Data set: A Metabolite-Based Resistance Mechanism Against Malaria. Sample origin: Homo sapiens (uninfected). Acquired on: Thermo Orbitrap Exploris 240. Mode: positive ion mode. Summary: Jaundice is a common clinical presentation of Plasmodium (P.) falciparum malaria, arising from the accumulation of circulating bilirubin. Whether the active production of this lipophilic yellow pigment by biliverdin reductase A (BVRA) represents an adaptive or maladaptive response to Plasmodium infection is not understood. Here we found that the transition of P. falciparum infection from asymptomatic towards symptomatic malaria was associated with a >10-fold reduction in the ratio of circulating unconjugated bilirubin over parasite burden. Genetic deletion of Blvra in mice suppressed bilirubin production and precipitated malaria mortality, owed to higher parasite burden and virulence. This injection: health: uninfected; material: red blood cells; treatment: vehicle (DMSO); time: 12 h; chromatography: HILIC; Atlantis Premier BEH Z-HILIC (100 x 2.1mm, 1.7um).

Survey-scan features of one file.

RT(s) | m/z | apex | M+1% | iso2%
328 | 60.0443 | 3.3e5 | - | -
329 | 144.0776 | 8.1e4 | - | -
329 | 84.0806 | 7.7e4 | - | -
330 | 260.1237 | 1.2e5 | - | -
331 | 145.0987 | 3.1e5 | - | -
333 | 132.0984 | 4.1e5 | - | -
334 | 133.0987 | 1.7e5 | - | -
334 | 132.1082 | 6.7e4 | - | -
334 | 80.0493 | 6.3e4 | - | -
335 | 747.2699 | 4.2e5 | 43 | -
335 | 319.1156 | 9.3e4 | - | -
335 | 116.0817 | 5.9e4 | - | -
336 | 145.0989 | 3.6e5 | - | -
336 | 138.1156 | 2.4e5 | - | -
336 | 122.0709 | 1.3e5 | - | -
337 | 76.0392 | 2.9e5 | - | -
337 | 69.0698 | 1.9e5 | - | -
337 | 175.0863 | 8.4e4 | - | -
337 | 244.0787 | 6.3e4 | - | -
338 | 279.1335 | 4.4e5 | 18 | -
338 | 325.1519 | 1.6e5 | - | -
338 | 319.2222 | 1.1e5 | - | -
338 | 84.0802 | 1.0e5 | - | -
338 | 317.0893 | 6.1e4 | - | -
339 | 132.0991 | 3.6e5 | - | -
339 | 408.2057 | 3.1e5 | 24 | -
339 | 130.0861 | 2.0e5 | - | -
339 | 309.1780 | 1.8e5 | - | -
339 | 234.0268 | 1.1e5 | - | -
339 | 61.0395 | 7.9e4 | - | -
339 | 275.1961 | 7.0e4 | - | -
339 | 266.1192 | 6.4e4 | - | -
339 | 794.5467 | 6.3e4 | 70 | -
340 | 274.1216 | 1.5e5 | 16 | -
340 | 759.2697 | 1.5e5 | 52 | -
341 | 177.1312 | 4.4e5 | - | -
341 | 84.0803 | 1.3e5 | - | -
341 | 314.0567 | 7.6e4 | - | -
341 | 260.0527 | 6.0e4 | - | -
342 | 132.1057 | 1.4e5 | - | -
343 | 166.0836 | 4.7e5 | - | -
344 | 329.2066 | 3.4e5 | 16 | -
344 | 144.1082 | 1.9e5 | - | -
344 | 196.1329 | 7.2e4 | - | -
345 | 145.0986 | 4.2e5 | 10 | -
346 | 111.0915 | 3.7e5 | - | -
346 | 144.1478 | 6.0e4 | - | -
347 | 277.1042 | 1.5e5 | - | -
347 | 176.1220 | 9.0e4 | - | -
347 | 190.1434 | 1.1e5 | - | -
347 | 176.1320 | 9.8e4 | - | -
348 | 111.0915 | 4.3e5 | - | -
348 | 144.0987 | 1.9e5 | - | -
349 | 178.0860 | 7.9e4 | - | -
350 | 156.0419 | 5.2e5 | - | -
350 | 162.1234 | 4.0e5 | - | -
350 | 195.1224 | 3.6e5 | - | -
350 | 72.0806 | 9.6e4 | - | -
350 | 76.0755 | 6.5e4 | - | -
351 | 194.1172 | 3.2e5 | - | -
352 | 111.0915 | 4.8e5 | - | -
352 | 261.1805 | 4.1e5 | 12 | -
352 | 184.1329 | 3.4e5 | - | -
353 | 177.1316 | 5.9e5 | - | -
353 | 140.0679 | 1.8e5 | - | -
353 | 118.0791 | 1.5e5 | - | -
353 | 177.1353 | 7.9e4 | - | -
355 | 226.1435 | 9.6e4 | - | -
355 | 118.0679 | 8.9e4 | - | -
356 | 119.0829 | 3.5e5 | - | -
356 | 118.1031 | 1.2e5 | - | -
356 | 118.0768 | 8.2e4 | - | -
357 | 164.1279 | 7.6e4 | - | -
358 | 111.0915 | 5.9e5 | - | -
360 | 733.2542 | 6.3e4 | 53 | -
361 | 140.0680 | 3.2e5 | - | -
361 | 346.2330 | 2.9e5 | - | -
361 | 157.0452 | 7.3e4 | - | -
362 | 230.1514 | 6.6e4 | - | -
363 | 150.0580 | 6.2e5 | - | -
363 | 118.0916 | 2.2e5 | - | -
363 | 158.0399 | 8.4e4 | - | -
363 | 263.2437 | 6.3e4 | - | -
364 | 257.1468 | 3.0e5 | - | -
364 | 273.1207 | 2.5e5 | 12 | -
365 | 119.0829 | 4.3e5 | - | -
365 | 358.2331 | 2.5e5 | 32 | -
365 | 177.1424 | 2.2e5 | - | -
365 | 508.0021 | 1.0e5 | - | -
368 | 305.2066 | 1.8e5 | 22 | -
368 | 188.1205 | 1.0e5 | - | -
369 | 296.0832 | 6.2e4 | - | -
370 | 188.1217 | 2.0e5 | - | -
370 | 190.1070 | 6.1e4 | - | -
371 | 177.1342 | 3.3e5 | 10 | -
371 | 188.1234 | 2.2e5 | - | -
371 | 189.1251 | 1.2e5 | - | -
371 | 241.1449 | 6.9e4 | - | -
372 | 194.1172 | 4.1e5 | - | -
372 | 152.0539 | 1.4e5 | - | -
372 | 162.0758 | 8.3e4 | - | -
372 | 176.1227 | 6.7e4 | - | -
372 | 383.1378 | 4.0e5 | 19 | -
372 | 193.0201 | 3.0e5 | - | -
372 | 130.1588 | 2.8e5 | - | -
372 | 72.0806 | 1.4e5 | - | -
372 | 160.0966 | 6.5e4 | - | -
373 | 185.9831 | 2.1e5 | - | -
374 | 190.1433 | 4.3e5 | 9 | -
374 | 192.1227 | 4.2e5 | - | -
374 | 170.1173 | 3.6e5 | 12 | -
374 | 113.1071 | 2.4e5 | - | -
374 | 60.0555 | 9.4e4 | - | -
375 | 88.0755 | 2.1e5 | - | -
375 | 188.1337 | 1.9e5 | - | -
375 | 104.0526 | 1.7e5 | - | -
375 | 100.1119 | 1.5e5 | - | -
375 | 166.0859 | 1.1e5 | - | -
375 | 188.1353 | 7.9e4 | - | -
375 | 109.0631 | 6.4e4 | - | -
375 | 707.4897 | 5.9e4 | - | -
376 | 133.0315 | 3.0e5 | 9 | -
376 | 130.1588 | 2.8e5 | - | -
376 | 278.1164 | 1.5e5 | 12 | -
376 | 208.0999 | 1.3e5 | - | -
376 | 155.0685 | 1.0e5 | - | -
376 | 158.0677 | 9.0e4 | - | -
376 | 218.0939 | 8.0e4 | - | -
376 | 254.1747 | 6.9e4 | - | -
377 | 203.2226 | 3.0e5 | 12 | -
377 | 276.1549 | 1.5e5 | 15 | -
377 | 258.1267 | 1.3e5 | - | -
377 | 138.0484 | 1.2e5 | - | -
377 | 276.1008 | 6.8e4 | - | -
378 | 195.1225 | 3.7e5 | - | -
378 | 241.1461 | 9.1e4 | - | -
379 | 76.0391 | 1.4e5 | - | -
379 | 202.1434 | 1.4e5 | - | -
379 | 177.1249 | 7.5e4 | - | -
380 | 150.1122 | 2.7e5 | - | -
380 | 174.1122 | 1.9e5 | 10 | -
380 | 176.1328 | 1.8e5 | - | -
380 | 176.1238 | 1.2e5 | - | -
380 | 145.1333 | 8.7e4 | - | -
381 | 185.9831 | 2.4e5 | - | -
381 | 90.0547 | 1.8e5 | - | -
381 | 241.1468 | 8.2e4 | - | -
382 | 146.1129 | 2.2e5 | - | -
383 | 194.1172 | 4.5e5 | - | -
383 | 147.1144 | 1.5e5 | - | -
384 | 146.1136 | 3.5e5 | - | -
384 | 146.1203 | 3.4e5 | - | -
384 | 167.1540 | 8.6e4 | - | -
384 | 70.0650 | 6.2e4 | - | -
385 | 146.1222 | 1.5e5 | - | -
385 | 75.0996 | 1.3e5 | - | -
385 | 146.1245 | 6.2e4 | - | -
385 | 147.1145 | 1.7e5 | 11 | -
385 | 87.0439 | 1.0e5 | - | -
386 | 186.1121 | 2.3e5 | - | -
387 | 251.0693 | 2.3e5 | 13 | -
387 | 166.0859 | 9.6e4 | - | -
388 | 146.1113 | 6.4e4 | - | -
389 | 188.1234 | 7.9e4 | - | -
391 | 130.1588 | 3.6e5 | - | -
391 | 241.1480 | 9.1e4 | - | -
392 | 214.1435 | 1.5e5 | 16 | -
393 | 184.9852 | 2.7e5 | - | -
396 | 166.0860 | 9.8e4 | - | -
397 | 130.1587 | 3.3e5 | - | -
398 | 139.1228 | 2.5e5 | - | -
398 | 115.0864 | 8.7e4 | - | -
398 | 232.1096 | 3.6e5 | 12 | 32
398 | 374.3008 | 1.1e5 | - | -
399 | 130.1588 | 3.3e5 | - | -
399 | 200.1278 | 1.6e5 | 13 | -
399 | 388.3165 | 6.5e4 | - | -
400 | 194.1172 | 5.2e5 | - | -
401 | 139.1228 | 2.5e5 | - | -
401 | 158.1173 | 1.3e5 | - | -
403 | 72.0806 | 5.3e5 | - | -
403 | 184.9852 | 2.9e5 | - | -
403 | 293.1492 | 6.1e4 | - | -
404 | 204.1227 | 3.8e5 | - | -
404 | 175.1438 | 1.7e5 | 11 | -
405 | 278.1165 | 3.5e5 | 12 | 4
405 | 130.1588 | 3.0e5 | - | -
405 | 241.1624 | 1.3e5 | - | -
405 | 189.9874 | 1.1e5 | - | -
405 | 230.1383 | 6.9e4 | - | -
406 | 76.0940 | 1.8e5 | - | -
406 | 212.1061 | 1.3e5 | - | -
406 | 242.1514 | 1.2e5 | - | -
406 | 341.0117 | 8.3e4 | - | -
406 | 205.9613 | 6.0e4 | - | -
407 | 194.1383 | 2.9e5 | - | -
407 | 310.0618 | 1.0e5 | - | -
407 | 174.0135 | 9.3e4 | - | -
407 | 217.1543 | 8.7e4 | - | -
407 | 356.9857 | 6.0e4 | - | -
